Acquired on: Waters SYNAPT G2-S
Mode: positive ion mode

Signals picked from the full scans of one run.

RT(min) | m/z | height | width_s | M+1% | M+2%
6.55 | 1101.183 | 7.2e3 | 4 | - | -
6.55 | 1100.303 | 7.0e3 | 4 | - | -
6.55 | 1100.483 | 6.9e3 | 6 | - | -
6.55 | 1097.832 | 6.8e3 | 4 | - | -
6.55 | 1097.948 | 5.6e3 | 4 | - | -
6.55 | 1100.243 | 5.6e3 | 5 | - | -
6.55 | 1169.447 | 4.6e3 | 5 | - | -
6.55 | 982.166 | 1.7e3 | 11 | - | -
6.57 | 1100.711 | 2.9e3 | 9 | - | -
6.57 | 1036.955 | 1.9e3 | 7 | - | -
6.57 | 1040.125 | 1.7e3 | 18 | 154 | -
6.57 | 982.222 | 1.4e3 | 21 | - | -
6.57 | 1181.781 | 1.4e3 | 11 | - | -
6.57 | 1039.738 | 9.3e2 | 9 | - | -
6.57 | 1039.964 | 8.6e2 | 10 | - | -
6.59 | 1101.905 | 1.3e3 | 9 | - | -
6.60 | 1166.088 | 1.4e3 | 23 | - | -
6.60 | 1050.461 | 1.3e3 | 19 | - | -
6.60 | 1040.735 | 1.2e3 | 8 | - | -
6.62 | 1169.950 | 1.8e3 | 5 | 131 | -
6.62 | 982.330 | 1.4e3 | 20 | - | -
6.62 | 1165.878 | 1.3e3 | 5 | - | -
6.62 | 1170.761 | 1.1e3 | 10 | - | -
6.64 | 1112.251 | 7.7e3 | 5 | - | -
6.64 | 1039.842 | 7.3e3 | 5 | - | -
6.64 | 1036.460 | 1.3e3 | 10 | - | -
6.66 | 1039.456 | 1.9e3 | 15 | - | -
6.67 | 1099.834 | 1.4e3 | 5 | - | -
6.67 | 1101.788 | 1.1e3 | 20 | - | -
6.69 | 1100.424 | 1.8e3 | 14 | - | -
6.69 | 1181.636 | 7.2e2 | 10 | - | -
6.71 | 1036.737 | 2.0e3 | 21 | - | -
6.71 | 984.740 | 1.5e3 | 8 | - | -
6.71 | 1039.283 | 1.2e3 | 14 | - | -
6.71 | 995.233 | 7.5e2 | 9 | - | -
6.72 | 1050.630 | 1.8e3 | 21 | - | -
6.72 | 1101.555 | 1.7e3 | 10 | - | -
6.72 | 1100.546 | 1.4e3 | 15 | - | -
6.72 | 250.178 | 1.4e3 | 6 | - | -
6.72 | 1170.516 | 1.2e3 | 14 | - | -
6.72 | 985.803 | 8.1e2 | 17 | - | -
6.75 | 1101.196 | 7.6e3 | 6 | - | -
6.75 | 1101.652 | 7.4e3 | 5 | - | -
6.75 | 1101.830 | 7.0e3 | 8 | - | -
6.75 | 1097.665 | 7.0e3 | 6 | - | -
6.75 | 1101.361 | 6.3e3 | 6 | - | -
6.75 | 1097.733 | 5.5e3 | 7 | - | -
6.75 | 1169.818 | 1.7e3 | 11 | - | -
6.75 | 1040.470 | 1.4e3 | 11 | - | -
6.75 | 936.560 | 1.1e3 | 9 | - | -
6.77 | 1101.246 | 6.6e3 | 8 | - | -
6.77 | 1100.255 | 4.9e3 | 8 | - | -
6.77 | 1101.132 | 1.6e3 | 12 | - | -
6.77 | 332.152 | 1.5e3 | 5 | - | -
6.79 | 1169.638 | 1.4e3 | 19 | - | -
6.79 | 1036.611 | 1.2e3 | 4 | - | -
6.79 | 982.267 | 1.2e3 | 8 | - | -
6.79 | 1097.591 | 9.7e2 | 14 | - | -
6.79 | 1039.671 | 7.4e2 | 9 | 100 | -
6.79 | 353.229 | 6.9e2 | 10 | - | -
6.80 | 1169.511 | 6.2e3 | 8 | 144 | -
6.80 | 1169.689 | 4.6e3 | 9 | 191 | -
6.80 | 1040.184 | 1.6e3 | 12 | - | -
6.80 | 1037.064 | 1.3e3 | 11 | - | -
6.80 | 1166.335 | 1.3e3 | 7 | - | -
6.80 | 237.148 | 1.1e3 | 12 | - | -
6.80 | 985.584 | 9.3e2 | 6 | - | -
6.82 | 1098.008 | 7.3e2 | 9 | - | -
6.82 | 1100.303 | 6.7e2 | 10 | 195 | -
6.84 | 1097.782 | 1.7e3 | 6 | - | -
6.84 | 1112.372 | 1.6e3 | 10 | - | -
6.84 | 1101.726 | 1.6e3 | 20 | - | -
6.84 | 1169.571 | 1.6e3 | 19 | - | -
6.84 | 1039.343 | 1.2e3 | 15 | - | -
6.84 | 1101.903 | 1.1e3 | 9 | - | -
6.86 | 1036.957 | 1.6e3 | 7 | - | -
6.86 | 1166.322 | 1.5e3 | 12 | - | -
6.86 | 1097.602 | 1.2e3 | 5 | - | -
6.86 | 985.957 | 1.1e3 | 8 | - | -
6.87 | 1169.950 | 1.4e3 | 9 | - | -
6.87 | 1039.302 | 1.1e3 | 9 | - | -
6.87 | 1112.483 | 7.3e2 | 8 | - | -
6.89 | 1036.842 | 1.2e3 | 10 | - | -
6.89 | 1040.454 | 1.1e3 | 13 | - | -
6.89 | 1166.638 | 9.0e2 | 7 | - | -
6.89 | 1101.888 | 9.0e2 | 9 | - | -
6.89 | 1039.684 | 7.7e2 | 11 | - | -
6.92 | 1112.194 | 9.4e2 | 13 | - | -
6.92 | 1100.597 | 8.8e2 | 17 | - | -
6.94 | 1166.265 | 1.4e3 | 6 | - | -
6.94 | 1097.899 | 1.3e3 | 10 | - | -
6.94 | 1101.193 | 1.3e3 | 7 | - | -
6.94 | 1036.798 | 9.8e2 | 12 | - | -
6.94 | 1100.488 | 9.7e2 | 9 | 80 | -
6.94 | 1181.894 | 8.3e2 | 6 | - | -
6.94 | 1170.141 | 7.4e2 | 10 | - | -
6.94 | 1101.953 | 3.8e2 | 10 | - | -
6.96 | 1169.268 | 1.2e3 | 9 | - | -
6.96 | 1100.694 | 5.7e2 | 10 | - | -
6.96 | 1039.835 | 4.9e2 | 8 | - | -
